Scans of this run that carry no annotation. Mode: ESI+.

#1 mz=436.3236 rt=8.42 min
#1 436.3196	1000
#2 380.2577	141
#3 420.2858	99
#4 381.2601	68
#5 406.2755	65
#6 421.2939	46
#7 364.2248	32
#8 351.2177	28
#9 407.2747	17
#10 365.2311	16
#11 382.2645	16
#12 379.2447	14
#13 337.1949	14
#14 350.2108	12
#15 383.1924	12
#16 393.2644	11
#17 381.2211	10
#18 404.2867	10
#19 404.0974	10
#20 246.1415	9
#21 421.3393	9
#22 378.2467	9
#23 292.7646	9
#24 366.2449	9
#25 369.1971	9
#26 122.9862	9
#27 231.0546	9
#28 294.0396	9

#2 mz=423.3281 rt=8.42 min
#1 423.3241	1000
#2 407.2895	207
#3 408.3012	189
#4 393.2816	96
#5 391.2667	79
#6 365.2434	66
#7 420.3492	54
#8 392.2650	53
#9 325.2381	46
#10 332.8811	46
#11 284.2021	45
#12 235.1141	44
#13 400.7436	40
#14 228.1413	39
#15 290.0601	39
#16 349.2162	39
#17 180.1568	39
#18 381.2213	39
#19 95.0845	38
#20 410.1331	38
#21 344.6692	37
#22 196.1068	36
#23 336.2705	35
#24 156.1118	34
#25 159.1202	34
#26 166.1558	34
#27 213.1079	34
#28 223.9788	34

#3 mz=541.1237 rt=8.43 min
#1 541.1263	1000
#2 539.4352	403
#3 539.4950	291
#4 137.1309	267
#5 157.1106	262
#6 310.7618	257
#7 180.9055	233
#8 161.1325	228
#9 175.1510	223
#10 287.1489	223
#11 228.0391	219
#12 256.1905	219
#13 285.0447	219
#14 357.2415	219
#15 223.1040	214
#16 346.2007	214
#17 529.6062	214
#18 163.1549	209
#19 323.2490	209
#20 503.2932	209
#21 277.2560	204
#22 365.1089	204
#23 113.0953	199
#24 417.2253	199
#25 497.3574	199
#26 148.0636	194
#27 260.0435	194
#28 268.1716	194

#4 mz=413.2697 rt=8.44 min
#1 398.3301	1000
#2 399.3476	545
#3 140.9586	462
#4 342.3158	462
#5 358.3181	462
#6 152.0650	379
#7 189.0146	371
#8 203.1763	371
#9 70.0309	364
#10 184.1133	364
#11 240.1426	364
#12 173.1365	348
#13 326.1720	348
#14 301.1363	341
#15 194.0941	333
#16 396.3213	333
#17 355.1905	326
#18 254.1907	311
#19 354.2683	303
#20 397.3522	303
#21 177.1268	295
#22 292.9928	295
#23 245.1589	288
#24 208.1053	280
#25 370.1882	280
#26 410.3810	273
#27 297.7302	265
#28 342.1833	258

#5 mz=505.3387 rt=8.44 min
#1 505.3340	1000
#2 49.0556	383
#3 159.1177	370
#4 217.0689	364
#5 84.9976	358
#6 142.0620	346
#7 163.1422	302
#8 206.0118	284
#9 421.2188	271
#10 502.4854	271
#11 473.2762	265
#12 180.1113	259
#13 202.1280	259
#14 430.8150	253
#15 176.9256	247
#16 186.0927	247
#17 225.1122	247
#18 301.1329	247
#19 389.8381	247
#20 448.2432	241
#21 201.1840	235
#22 503.3265	235
#23 503.4224	235
#24 346.7934	222
#25 381.1863	222
#26 196.1765	216
#27 239.0274	216
#28 457.4211	216

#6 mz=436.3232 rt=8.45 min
#1 436.3192	1000
#2 364.2328	279
#3 381.2592	270
#4 115.0553	179
#5 214.1348	179
#6 380.2575	172
#7 63.9736	169
#8 420.3004	162
#9 350.2071	156
#10 105.0809	153
#11 433.7614	153
#12 221.1670	143
#13 319.1293	143
#14 374.2240	143
#15 406.2608	140
#16 129.9828	133
#17 421.2955	133
#18 227.1744	130
#19 159.0751	127
#20 337.2129	127
#21 362.2509	120
#22 100.0780	117
#23 422.2899	114
#24 133.9956	110
#25 250.1263	110
#26 177.1640	107
#27 181.9055	107
#28 392.3178	107

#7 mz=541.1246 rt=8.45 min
#1 541.1185	1000
#2 539.4229	462
#3 305.9424	332
#4 148.0700	299
#5 284.0378	299
#6 133.0986	293
#7 496.2766	293
#8 539.5090	288
#9 109.0950	272
#10 163.0991	272
#11 342.0067	272
#12 112.1280	261
#13 466.3395	261
#14 123.1164	255
#15 121.0997	250
#16 282.2728	250
#17 295.9369	250
#18 312.2654	250
#19 146.1090	245
#20 363.2934	245
#21 537.3892	245
#22 271.2475	239
#23 404.2255	234
#24 282.0555	223
#25 327.9610	223
#26 147.0729	217
#27 222.0796	217
#28 284.1787	212

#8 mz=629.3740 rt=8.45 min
#1 629.3725	1000
#2 626.4133	328
#3 627.4089	240
#4 467.2812	180
#5 627.5544	177
#6 312.3076	173
#7 599.8710	170
#8 123.1142	161
#9 158.9671	155
#10 181.0154	151
#11 275.2382	151
#12 516.3254	151
#13 607.3770	148
#14 107.9980	142
#15 270.1243	142
#16 457.3148	142
#17 340.3744	139
#18 173.0764	136
#19 193.1165	136
#20 287.2434	136
#21 323.2205	136
#22 627.2652	136
#23 159.1404	132
#24 477.1725	132
#25 518.4622	132
#26 627.3532	132
#27 137.0937	129
#28 625.4374	129

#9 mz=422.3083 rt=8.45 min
#1 422.3062	1000
#2 407.2821	979
#3 365.2391	452
#4 419.2728	441
#5 350.2030	339
#6 351.2169	312
#7 317.2264	301
#8 380.3436	301
#9 301.2573	290
#10 128.9863	274
#11 237.0162	269
#12 172.1089	263
#13 366.2454	263
#14 188.1073	258
#15 151.0702	247
#16 174.0885	247
#17 366.1670	247
#18 392.2469	247
#19 134.9974	242
#20 310.1798	237
#21 338.2516	237
#22 171.9940	231
#23 273.1290	231
#24 308.2059	231
#25 309.1711	226
#26 336.1903	226
#27 393.2621	226
#28 408.2906	220

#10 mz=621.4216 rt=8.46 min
#1 621.4225	1000
#2 619.4073	299
#3 619.3792	208
#4 440.2144	175
#5 618.3676	154
#6 280.1568	140
#7 339.3433	137
#8 511.2501	132
#9 400.2418	127
#10 535.8539	127
#11 340.3652	121
#12 210.0681	119
#13 229.1586	116
#14 285.2466	116
#15 344.2076	116
#16 510.3914	116
#17 536.8679	116
#18 225.1600	113
#19 395.8659	113
#20 542.2261	113
#21 251.2923	111
#22 430.2824	108
#23 439.2211	108
#24 579.3950	108
#25 619.5350	108
#26 184.8882	105
#27 505.0855	105
#28 118.1220	102

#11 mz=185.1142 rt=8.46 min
#1 155.0577	1000
#2 156.0669	535
#3 143.0815	401
#4 167.1013	373
#5 150.9577	352
#6 72.8979	338
#7 154.0670	324
#8 144.0760	317
#9 169.0768	317
#10 142.0667	282
#11 170.0809	282
#12 98.9641	275
#13 117.9598	275
#14 130.0667	260
#15 157.0907	253
#16 185.1112	253
#17 135.0737	239
#18 171.0819	239
#19 100.9440	190
#20 114.9550	134
#21 167.8998	120

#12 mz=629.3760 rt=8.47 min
#1 629.3711	1000
#2 627.3816	130
#3 86.9333	108
#4 239.1258	106
#5 592.8958	102
#6 250.1167	97
#7 468.8310	95
#8 586.4196	92
#9 205.1014	86
#10 168.1035	81
#11 588.3781	81
#12 108.0807	79
#13 132.1038	79
#14 320.8630	79
#15 532.3072	79
#16 582.6999	79
#17 124.1232	78
#18 627.7187	78
#19 626.4218	74
#20 90.9727	72
#21 313.2824	72
#22 172.0696	71
#23 497.3765	71
#24 603.9088	71
#25 173.1548	69
#26 561.0967	69
#27 577.3649	69
#28 207.0987	67

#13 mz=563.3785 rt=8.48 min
#1 563.3777	1000
#2 449.2236	396
#3 561.3663	356
#4 561.3959	334
#5 450.2168	303
#6 337.1026	238
#7 393.1577	204
#8 191.1824	189
#9 439.4169	170
#10 147.0390	164
#11 126.0711	161
#12 449.2802	158
#13 137.1192	155
#14 521.3821	155
#15 283.2599	152
#16 217.1568	149
#17 243.0629	149
#18 539.3422	146
#19 394.1884	139
#20 273.8200	136
#21 292.3015	136
#22 328.2311	136
#23 406.3167	136
#24 161.1299	133
#25 163.1472	133
#26 282.2993	133
#27 411.0363	133
#28 543.2690	133

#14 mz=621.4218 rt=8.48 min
#1 621.4177	1000
#2 583.3310	402
#3 619.3961	276
#4 439.1966	179
#5 584.3088	177
#6 327.0747	168
#7 513.3806	162
#8 122.0948	160
#9 410.3627	151
#10 426.2908	148
#11 511.2605	145
#12 249.1262	134
#13 402.1790	128
#14 519.3141	128
#15 337.2857	125
#16 618.4107	125
#17 215.1056	122
#18 440.2109	122
#19 449.2091	122
#20 278.1580	120
#21 453.3520	120
#22 464.2527	120
#23 590.0641	120
#24 199.0919	117
#25 329.2379	117
#26 496.2579	117
#27 573.3701	117
#28 618.7354	117

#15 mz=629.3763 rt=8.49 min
#1 629.3678	1000
#2 627.4081	41
#3 357.2748	41
#4 474.9744	41
#5 475.8163	39
#6 173.1506	37
#7 50.0770	36
#8 225.0372	36
#9 561.3650	34
#10 387.2797	32
#11 512.4606	32
#12 174.1565	31
#13 223.1453	31
#14 283.2664	31
#15 338.9030	31
#16 175.1271	31
#17 561.8555	31
#18 289.0979	29
#19 420.2181	29
#20 625.3618	29
#21 337.1136	29
#22 468.4041	29
#23 243.1309	28
#24 445.3121	28
#25 621.4260	28
#26 369.2578	27
#27 391.9586	26
#28 521.3613	26

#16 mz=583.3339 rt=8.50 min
#1 583.3288	1000
#2 541.4283	150
#3 539.4296	139
#4 581.3853	132
#5 216.0874	130
#6 227.1081	124
#7 558.9673	115
#8 412.1584	106
#9 327.1644	102
#10 510.3406	102
#11 142.9432	99
#12 539.6700	99
#13 205.1953	97
#14 169.1941	93
#15 105.0910	91
#16 421.8353	91
#17 581.6045	91
#18 151.1507	88
#19 497.2695	88
#20 246.1068	86
#21 387.0995	86
#22 487.7862	86
#23 551.3376	84
#24 581.3309	82
#25 503.0605	79
#26 344.2255	77
#27 580.3668	77
#28 580.4435	77

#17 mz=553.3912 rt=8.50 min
#1 553.3928	1000
#2 551.4343	319
#3 550.6307	256
#4 551.3546	237
#5 90.9765	192
#6 551.6648	173
#7 264.2485	161
#8 214.1665	158
#9 300.8114	158
#10 315.1697	158
#11 539.4897	148
#12 282.2924	145
#13 300.3628	145
#14 313.1835	145
#15 389.0992	145
#16 238.0895	142
#17 262.9237	142
#18 287.1991	142
#19 357.2635	142
#20 227.1141	139
#21 267.9692	139
#22 303.3019	136
#23 510.3991	129
#24 184.8835	126
#25 195.0933	126
#26 343.1296	126
#27 551.6172	126
#28 177.1690	123

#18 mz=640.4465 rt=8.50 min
#1 640.4422	1000
#2 173.1549	54
#3 219.9606	32
#4 373.1807	32
#5 119.0537	31
#6 226.1942	31
#7 595.9572	30
#8 445.3231	29
#9 140.0737	28
#10 250.1857	28
#11 177.0154	28
#12 307.1058	27
#13 625.3070	27
#14 443.2422	26
#15 499.7803	26
#16 629.6245	26
#17 115.1149	25
#18 622.4435	25
#19 123.1008	25

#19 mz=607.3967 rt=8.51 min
#1 495.2640	1000
#2 439.2001	977
#3 496.2661	958
#4 327.0784	710
#5 383.1452	477
#6 605.4265	393
#7 261.2643	304
#8 285.0109	294
#9 607.3929	276
#10 566.7347	252
#11 436.2805	243
#12 307.1128	238
#13 355.0722	238
#14 441.2071	234
#15 604.3289	234
#16 124.1209	224
#17 384.1334	224
#18 385.1479	220
#19 604.9015	220
#20 133.1030	215
#21 136.1211	215
#22 151.1263	210
#23 328.0847	210
#24 529.8300	210
#25 251.0585	206
#26 489.3083	206
#27 539.3417	206
#28 495.7439	201

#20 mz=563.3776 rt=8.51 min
#1 563.3781	1000
#2 449.2255	199
#3 450.2211	188
#4 561.4140	178
#5 561.3705	161
#6 243.0614	149
#7 415.2432	137
#8 523.3805	130
#9 93.0671	128
#10 393.1518	120
#11 523.3915	116
#12 315.6716	114
#13 117.0922	110
#14 198.0260	108
#15 330.8467	99
#16 385.9725	95
#17 274.1459	91
#18 394.1564	91
#19 524.3878	91
#20 147.1113	89
#21 154.1310	87
#22 267.1781	87
#23 545.4417	87
#24 450.1628	85
#25 62.9792	83
#26 219.7659	83
#27 344.1627	83
#28 394.1841	83

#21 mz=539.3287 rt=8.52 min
#1 497.2798	1000
#2 498.2783	516
#3 441.2196	288
#4 385.1525	161
#5 442.2159	116
#6 537.4146	108
#7 442.2217	90
#8 536.3878	71
#9 537.3077	70
#10 498.4021	64
#11 478.6905	63
#12 282.1922	59
#13 204.1305	58
#14 114.0944	57
#15 497.3328	57
#16 248.9941	55
#17 415.1825	55
#18 117.0707	53
#19 176.1517	53
#20 307.8178	53
#21 111.1181	52
#22 420.2469	51
#23 500.0920	51
#24 266.1122	50
#25 143.0480	49
#26 299.2980	49
#27 197.1308	47
#28 407.2719	47

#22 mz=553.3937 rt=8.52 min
#1 553.3881	1000
#2 551.6352	624
#3 298.3401	559
#4 550.6303	559
#5 551.3864	487
#6 417.0623	377
#7 551.3425	364
#8 226.9522	357
#9 184.8971	351
#10 213.1658	351
#11 398.8092	344
#12 385.2004	338
#13 198.1269	305
#14 243.2086	305
#15 123.1273	299
#16 177.1605	299
#17 236.9301	299
#18 282.0518	299
#19 550.5110	292
#20 213.1019	279
#21 551.3789	273
#22 123.0986	266
#23 536.5261	266
#24 108.0765	260
#25 383.1391	260
#26 509.3955	260
#27 515.3528	253
#28 131.0650	247

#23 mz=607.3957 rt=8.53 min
#1 495.2640	1000
#2 605.4226	897
#3 327.0790	753
#4 383.1394	712
#5 328.0747	616
#6 605.5240	609
#7 439.2095	603
#8 251.0422	534
#9 440.2046	514
#10 497.2772	507
#11 384.1331	431
#12 607.3976	411
#13 496.2659	404
#14 495.3144	377
#15 265.1132	356
#16 488.3096	349
#17 605.4675	343
#18 298.6751	336
#19 565.4205	329
#20 324.2049	315
#21 566.4382	315
#22 184.1077	308
#23 551.3152	308
#24 94.0663	288
#25 489.4010	288
#26 604.4196	288
#27 300.8771	274
#28 441.2042	274

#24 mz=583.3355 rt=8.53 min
#1 498.2773	1000
#2 497.2754	749
#3 539.3268	405
#4 583.3425	397
#5 546.8420	270
#6 581.3656	266
#7 441.2112	232
#8 220.1792	214
#9 442.2147	214
#10 251.0492	202
#11 497.1721	195
#12 363.1678	183
#13 395.1371	183
#14 196.0732	180
#15 129.9894	172
#16 186.0871	165
#17 471.2747	161
#18 128.9115	157
#19 218.1844	157
#20 331.1510	157
#21 387.1740	157
#22 550.8005	157
#23 255.2036	154
#24 286.1108	154
#25 228.9866	150
#26 275.2610	150
#27 524.2649	150
#28 541.3314	150

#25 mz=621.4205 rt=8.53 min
#1 621.4131	1000
#2 439.2041	239
#3 327.0819	187
#4 108.0818	178
#5 618.4338	176
#6 122.1025	167
#7 495.2632	164
#8 328.0688	162
#9 619.4014	146
#10 186.8916	133
#11 618.8886	122
#12 123.1163	119
#13 283.0052	115
#14 363.2019	113
#15 95.0456	110
#16 589.2520	110
#17 383.1446	108
#18 212.1094	106
#19 537.3931	106
#20 604.1285	104
#21 183.0614	101
#22 301.1464	101
#23 291.9816	99
#24 477.4415	99
#25 157.0930	97
#26 184.8890	97
#27 307.1164	97
#28 551.3077	97

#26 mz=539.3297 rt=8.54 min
#1 497.2762	1000
#2 498.2794	717
#3 441.2120	239
#4 442.2226	164
#5 537.3261	81
#6 499.2885	79
#7 537.4079	79
#8 235.0453	62
#9 385.1494	55
#10 287.1487	51
#11 161.8609	50
#12 386.3600	50
#13 309.1137	50
#14 137.1355	48
#15 213.1688	47
#16 460.3156	46
#17 516.2887	45
#18 249.1261	44
#19 265.2039	44
#20 308.1078	44
#21 157.1005	43
#22 251.0524	43
#23 270.0815	43
#24 487.4129	43
#25 481.2632	43
#26 261.2580	42
#27 163.1142	41
#28 279.8800	41

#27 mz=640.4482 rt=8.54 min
#1 640.4435	1000
#2 122.0945	97
#3 124.0845	23
#4 595.4718	23
#5 123.1022	22
#6 419.2383	22
#7 363.1676	20
#8 307.1093	19
#9 371.2312	18
#10 599.3220	14
#11 218.0904	14
#12 570.4464	14
#13 76.9617	13
#14 499.9363	13
#15 523.9871	13
#16 124.1143	12
#17 145.1049	12
#18 106.0686	12
#19 107.0733	12
#20 45.9866	11
#21 135.0412	11
#22 175.9499	11
#23 311.3022	11
#24 183.0829	11
#25 166.0530	11
#26 385.2384	11

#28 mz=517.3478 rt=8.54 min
#1 251.0459	1000
#2 363.1715	798
#3 515.4308	266
#4 307.1048	233
#5 364.1780	202
#6 147.1138	180
#7 308.1162	160
#8 184.8863	137
#9 133.0962	129
#10 265.0193	126
#11 346.3226	124
#12 515.3483	124
#13 190.0201	120
#14 128.8573	115
#15 187.1502	115
#16 145.9573	111
#17 309.1078	111
#18 166.0889	109
#19 179.1403	109
#20 197.0694	109
#21 236.8230	109
#22 304.1380	109
#23 477.4199	106
#24 504.3830	104
#25 511.9924	104
#26 421.0838	102
#27 186.1197	100
#28 483.5276	100

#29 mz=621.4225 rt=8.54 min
#1 619.4251	1000
#2 495.2537	738
#3 239.0611	704
#4 619.8596	648
#5 61.0359	625
#6 115.1107	613
#7 343.0709	613
#8 468.0943	579
#9 117.0929	557
#10 618.4580	546
#11 337.2673	511
#12 393.1576	511
#13 511.2647	511
#14 307.2141	500
#15 415.8966	500
#16 590.4266	489
#17 618.8689	489
#18 325.2737	477
#19 328.0869	477
#20 551.3427	477
#21 107.8842	466
#22 197.2175	466
#23 358.3593	466
#24 455.2057	466
#25 572.4161	466
#26 606.9742	466
#27 618.1028	466
#28 618.6065	454

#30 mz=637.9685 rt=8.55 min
#1 122.0980	1000
#2 363.1756	618
#3 307.1119	414
#4 615.5115	349
#5 324.9257	333
#6 614.4849	312
#7 634.4163	301
#8 232.9977	285
#9 123.1075	280
#10 187.0658	280
#11 395.7705	274
#12 595.4281	274
#13 117.1310	263
#14 592.7988	258
#15 632.2444	258
#16 443.3054	253
#17 173.1567	247
#18 101.0559	242
#19 312.8175	242
#20 579.4852	242
#21 635.5298	242

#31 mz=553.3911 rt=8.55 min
#1 551.3648	1000
#2 550.6249	741
#3 551.4328	500
#4 533.5200	437
#5 430.2035	380
#6 293.1732	342
#7 109.1073	323
#8 551.4698	304
#9 541.1323	291
#10 116.9868	285
#11 216.0846	272
#12 474.3676	272
#13 157.1055	266
#14 333.2296	266
#15 453.3646	266
#16 551.6281	266
#17 282.0519	260
#18 306.1441	260
#19 284.7591	253
#20 266.1707	247
#21 279.1812	247
#22 507.4630	240
#23 511.1101	240
#24 100.9219	234
#25 469.3525	234
#26 513.4106	234
#27 414.3638	228
#28 227.1862	215

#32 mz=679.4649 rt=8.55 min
#1 679.4589	1000
#2 677.4340	336
#3 677.4976	268
#4 635.4915	241
#5 677.4733	237
#6 439.1829	214
#7 129.9872	207
#8 551.3419	190
#9 139.1097	186
#10 422.3222	176
#11 440.2165	173
#12 495.2715	173
#13 633.4211	173
#14 280.9199	166
#15 564.3827	163
#16 147.1210	159
#17 204.1078	156
#18 439.2109	156
#19 676.4244	153
#20 552.3292	142
#21 677.9374	142
#22 316.1317	139
#23 512.3707	136
#24 117.0987	132
#25 227.2192	132
#26 271.2407	132
#27 384.1398	132
#28 537.3056	132

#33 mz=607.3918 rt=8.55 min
#1 605.4259	1000
#2 495.2591	828
#3 565.4472	526
#4 327.0774	491
#5 355.0688	483
#6 441.2351	466
#7 605.5524	457
#8 467.3195	448
#9 281.0488	440
#10 605.4777	422
#11 221.0780	414
#12 128.9545	405
#13 147.1138	405
#14 363.1717	396
#15 149.0465	379
#16 496.2657	379
#17 239.9050	371
#18 283.0287	371
#19 442.2082	371
#20 506.4143	371
#21 552.3151	362
#22 187.1357	354
#23 237.1386	354
#24 376.7690	345
#25 387.8519	345
#26 479.2699	336
#27 506.3427	336
#28 163.0405	328

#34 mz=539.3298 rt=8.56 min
#1 497.2762	1000
#2 498.2805	821
#3 441.2034	589
#4 537.3349	470
#5 539.3258	322
#6 293.9473	315
#7 364.2041	315
#8 396.0121	315
#9 230.1960	303
#10 427.2323	298
#11 207.8899	268
#12 117.0234	262
#13 328.9527	262
#14 374.2968	262
#15 499.3091	262
#16 251.0429	256
#17 431.2362	256
#18 263.1337	250
#19 329.3138	250
#20 442.2239	250
#21 108.0910	244
#22 135.1222	238
#23 441.7103	238
#24 171.1102	232
#25 254.1143	232
#26 287.1926	232
#27 379.3425	232
#28 162.1927	226

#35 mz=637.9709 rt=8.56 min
#1 122.0956	1000
#2 173.1524	574
#3 625.4518	459
#4 182.8299	392
#5 67.9595	351
#6 115.1117	338
#7 633.1156	338
#8 107.0733	331
#9 375.3333	331
#10 121.0645	324
#11 286.1749	324
#12 544.8705	324
#13 623.4176	324
#14 387.2693	318
#15 195.0684	311
#16 289.2402	304
#17 545.3445	297

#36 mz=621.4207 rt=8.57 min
#1 621.4177	1000
#2 619.4284	259
#3 182.8945	200
#4 501.3124	196
#5 328.9021	188
#6 455.1789	188
#7 249.0350	180
#8 214.9801	177
#9 284.3026	177
#10 619.5475	177
#11 166.1249	173
#12 122.0586	169
#13 251.2385	165
#14 580.4967	165
#15 582.4836	165
#16 457.3016	161
#17 577.4939	161
#18 123.1119	157
#19 551.3322	157
#20 512.2627	153
#21 577.4324	153
#22 186.9461	149
#23 240.9667	149
#24 285.1018	149
#25 439.1968	149
#26 618.4284	149
#27 108.0848	145
#28 265.9435	145

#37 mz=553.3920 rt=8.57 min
#1 551.3596	1000
#2 550.6252	656
#3 298.3461	307
#4 551.4187	296
#5 108.0828	270
#6 267.9532	259
#7 441.3088	254
#8 551.4411	254
#9 228.1863	249
#10 157.9598	243
#11 550.5506	238
#12 299.3497	233
#13 373.6809	228
#14 127.0719	222
#15 156.0744	222
#16 158.0949	222
#17 304.8431	222
#18 327.2726	222
#19 536.4433	222
#20 107.0857	217
#21 174.9824	217
#22 255.1179	217
#23 551.6187	217
#24 274.2219	212
#25 479.2512	212
#26 205.0586	206
#27 209.1286	201
#28 288.1952	190

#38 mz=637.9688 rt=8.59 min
#1 636.3983	1000
#2 634.4116	875
#3 619.6273	598
#4 635.9137	554
#5 601.4413	509
#6 579.3564	482
#7 429.2795	464
#8 634.8945	464
#9 137.0867	455
#10 149.0831	455
#11 632.8580	455
#12 208.2059	447
#13 329.2310	447
#14 618.5576	438
#15 634.5797	438
#16 173.1538	428
#17 302.2703	420
#18 573.4075	420
#19 576.4236	420
#20 94.0722	411
#21 114.8846	411
#22 115.1108	402
#23 284.0512	402
#24 91.9798	393
#25 595.4627	393
#26 634.9046	393
#27 635.5135	393
#28 635.5601	393

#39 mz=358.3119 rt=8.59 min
#1 358.3140	1000
#2 342.2773	360
#3 230.1548	294
#4 343.2772	212
#5 323.1776	195
#6 258.1887	188
#7 351.7070	185
#8 245.1805	182
#9 268.0251	182
#10 160.9911	175
#11 184.1160	175
#12 316.1886	175
#13 297.1605	171
#14 176.0874	168
#15 183.0858	161
#16 272.2088	161
#17 302.2530	161
#18 347.1642	158
#19 226.1227	154
#20 230.1872	154
#21 232.1572	154
#22 99.1048	151
#23 133.1032	147
#24 162.1346	147
#25 216.1345	144
#26 356.2898	144
#27 222.0944	140
#28 245.1527	134

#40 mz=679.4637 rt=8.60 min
#1 679.4555	1000
#2 439.2154	380
#3 676.4716	335
#4 677.4425	326
#5 135.0045	272
#6 495.2675	231
#7 567.3376	206
#8 383.1362	196
#9 309.9765	177
#10 607.3948	177
#11 300.1391	168
#12 496.2565	168
#13 415.4182	165
#14 449.3396	161
#15 123.1165	158
#16 327.0749	158
#17 675.4471	158
#18 511.2652	152
#19 512.6732	149
#20 571.3505	146
#21 676.4196	142
#22 664.4602	136
#23 677.5643	136
#24 225.0406	133
#25 677.9331	133
#26 259.1169	130
#27 551.3207	130
#28 568.3525	130

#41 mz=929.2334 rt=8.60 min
#1 357.0622	1000
#2 356.0678	933
#3 361.0284	800
#4 269.0981	747
#5 149.0480	733
#6 214.1377	720
#7 857.9200	680
#8 117.0924	667
#9 233.8433	654
#10 315.1136	654
#11 374.9135	654
#12 459.8635	614
#13 532.4958	614
#14 926.0998	614
#15 251.9238	600
#16 927.5592	600
#17 150.0982	587
#18 223.0565	587
#19 225.0490	587
#20 265.1718	587
#21 265.9665	587
#22 301.2159	574
#23 429.0942	574
#24 245.9262	560
#25 325.2166	560
#26 449.2173	560
#27 604.3103	560
#28 359.2192	547

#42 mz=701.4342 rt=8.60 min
#1 701.4309	1000
#2 661.9553	681
#3 645.3713	444
#4 697.7937	285
#5 626.9265	271
#6 313.1911	261
#7 698.4563	261
#8 646.3658	256
#9 699.4587	256
#10 619.4193	251
#11 121.1062	246
#12 566.3330	246
#13 175.2011	242
#14 86.8629	232
#15 654.4413	232
#16 226.0449	222
#17 475.2658	222
#18 583.3924	222
#19 658.7610	217
#20 635.2012	213
#21 698.9614	213
#22 185.1085	203
#23 587.4954	203
#24 158.9496	198
#25 226.9555	188
#26 602.4183	188
#27 613.4006	188
#28 167.1707	184

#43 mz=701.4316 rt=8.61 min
#1 701.4321	1000
#2 699.4683	284
#3 661.9347	238
#4 661.4397	213
#5 645.3534	203
#6 552.5027	191
#7 621.4319	191
#8 281.0569	172
#9 698.3038	169
#10 661.9430	166
#11 125.9416	156
#12 329.3285	153
#13 342.2202	153
#14 697.6609	153
#15 662.4595	150
#16 282.0421	147
#17 314.1922	147
#18 459.5520	147
#19 654.4617	147
#20 659.4457	147
#21 699.3297	144
#22 635.9237	141
#23 156.1441	137
#24 556.4301	137
#25 178.0871	134
#26 487.3299	134
#27 226.9491	131
#28 355.2543	131

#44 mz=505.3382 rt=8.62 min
#1 505.3330	1000
#2 132.9861	199
#3 123.1151	196
#4 467.1693	196
#5 332.0466	188
#6 204.1904	177
#7 490.3310	177
#8 179.1191	174
#9 184.8842	174
#10 449.9389	174
#11 115.8958	170
#12 216.9194	170
#13 502.3918	167
#14 175.1458	163
#15 223.1100	163
#16 486.4165	163
#17 464.2959	156
#18 503.4943	156
#19 427.2862	152
#20 389.2450	149
#21 465.3169	145
#22 355.3369	141
#23 362.1879	141
#24 431.3234	141
#25 503.2938	141
#26 438.3539	138
#27 481.3248	138
#28 503.3517	138

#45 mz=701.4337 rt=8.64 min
#1 701.4277	1000
#2 661.4412	164
#3 661.9673	153
#4 226.9521	137
#5 625.4265	114
#6 187.1610	102
#7 96.0495	100
#8 696.4474	96
#9 133.0847	94
#10 661.3935	93
#11 223.0770	86
#12 181.1169	84
#13 250.8599	84
#14 666.6770	82
#15 239.0764	80
#16 425.3500	80
#17 455.3329	80
#18 580.4532	80
#19 281.0676	78
#20 643.3979	78
#21 203.1364	77
#22 310.8457	77
#23 299.2050	75
#24 481.2979	75
#25 662.9146	75
#26 283.0688	73
#27 698.1135	73
#28 378.1222	71

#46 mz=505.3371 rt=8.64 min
#1 505.3323	1000
#2 503.4368	402
#3 503.3282	202
#4 123.1150	152
#5 57.9928	149
#6 302.2734	143
#7 171.0554	137
#8 223.1097	137
#9 463.2956	137
#10 55.9378	134
#11 276.0011	134
#12 171.0997	131
#13 134.9995	128
#14 137.1343	125
#15 357.1696	125
#16 123.8727	122
#17 178.1718	119
#18 227.0931	119
#19 443.3220	119
#20 263.9090	116
#21 439.2539	116
#22 453.4322	116
#23 403.8929	113
#24 432.3857	110
#25 501.4057	107
#26 502.4536	107
#27 185.0943	104
#28 447.2993	104

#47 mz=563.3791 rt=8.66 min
#1 563.3742	1000
#2 561.3886	453
#3 111.0850	172
#4 158.0623	161
#5 561.5081	161
#6 225.1895	152
#7 266.0894	149
#8 107.0835	143
#9 317.0771	143
#10 396.7092	140
#11 226.9530	137
#12 234.0773	137
#13 259.1357	137
#14 129.9871	132
#15 138.0880	132
#16 144.0065	129
#17 185.1299	129
#18 327.3336	129
#19 389.2602	126
#20 399.8829	123
#21 523.5996	123
#22 560.4883	123
#23 397.1018	120
#24 418.3516	117
#25 539.3880	117
#26 561.3506	114
#27 300.1042	111
#28 438.9536	111

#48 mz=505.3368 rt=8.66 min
#1 505.3300	1000
#2 467.3365	292
#3 137.1261	245
#4 465.3039	240
#5 162.0913	223
#6 107.9689	219
#7 189.1649	215
#8 315.3200	215
#9 375.1403	206
#10 332.6738	197
#11 464.2609	197
#12 200.0365	193
#13 95.0805	189
#14 135.1189	189
#15 201.1584	185
#16 207.2016	185
#17 390.1796	176
#18 463.2955	176
#19 503.2690	172
#20 311.2002	167
#21 503.3160	167
#22 448.4618	163
#23 503.3949	163
#24 168.0285	159
#25 250.1862	159
#26 333.3602	159
#27 405.0176	159
#28 503.2123	159

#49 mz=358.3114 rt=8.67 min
#1 358.3100	1000
#2 342.2823	464
#3 343.2838	330
#4 213.1774	162
#5 351.2027	151
#6 148.0785	140
#7 230.1543	135
#8 174.8533	129
#9 319.2035	129
#10 328.2542	129
#11 246.1599	126
#12 121.0973	121
#13 295.1085	121
#14 257.1053	118
#15 303.2049	118
#16 133.0984	115
#17 344.2843	115
#18 231.1603	113
#19 270.2044	113
#20 202.1193	110
#21 245.1679	107
#22 272.1985	107
#23 222.0407	104
#24 268.2984	102
#25 326.2507	99
#26 347.2379	99
#27 117.9553	96
#28 275.0892	96

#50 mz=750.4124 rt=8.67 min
#1 710.3848	1000
#2 709.3747	943
#3 711.3790	654
#4 226.9470	238
#5 713.3832	197
#6 712.3703	187
#7 149.0950	184
#8 693.3503	181
#9 701.9576	178
#10 700.3660	168
#11 107.9669	162
#12 639.1189	162
#13 431.1119	159
#14 591.3539	159
#15 269.9702	156
#16 378.2306	156
#17 694.3612	156
#18 489.1851	152
#19 573.2256	152
#20 265.1228	149
#21 568.3042	149
#22 575.3576	149
#23 411.1086	146
#24 694.8411	146
#25 530.3661	143
#26 269.0977	140
#27 441.2834	140
#28 695.3408	140

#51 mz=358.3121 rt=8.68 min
#1 342.2771	1000
#2 295.7823	375
#3 166.0811	368
#4 178.0815	353
#5 313.1941	346
#6 327.2587	338
#7 343.2742	338
#8 188.0497	331
#9 216.1312	331
#10 246.1849	324
#11 275.1386	324
#12 356.2448	309
#13 95.0494	301
#14 300.2110	301
#15 326.0313	301
#16 189.0910	294
#17 277.0501	294
#18 154.0766	287
#19 312.2860	272
#20 193.1549	257
#21 325.3848	257
#22 232.1628	250
#23 255.0064	250
#24 261.0327	250
#25 329.2701	250
#26 199.9998	243
#27 298.7059	243
#28 356.2954	243

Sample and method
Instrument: maXis
Preparation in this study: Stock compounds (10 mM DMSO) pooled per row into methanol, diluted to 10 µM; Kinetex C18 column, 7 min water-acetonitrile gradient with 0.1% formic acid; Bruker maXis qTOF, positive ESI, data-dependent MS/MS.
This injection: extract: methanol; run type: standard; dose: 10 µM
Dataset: NIH Pharmacologically Active Library
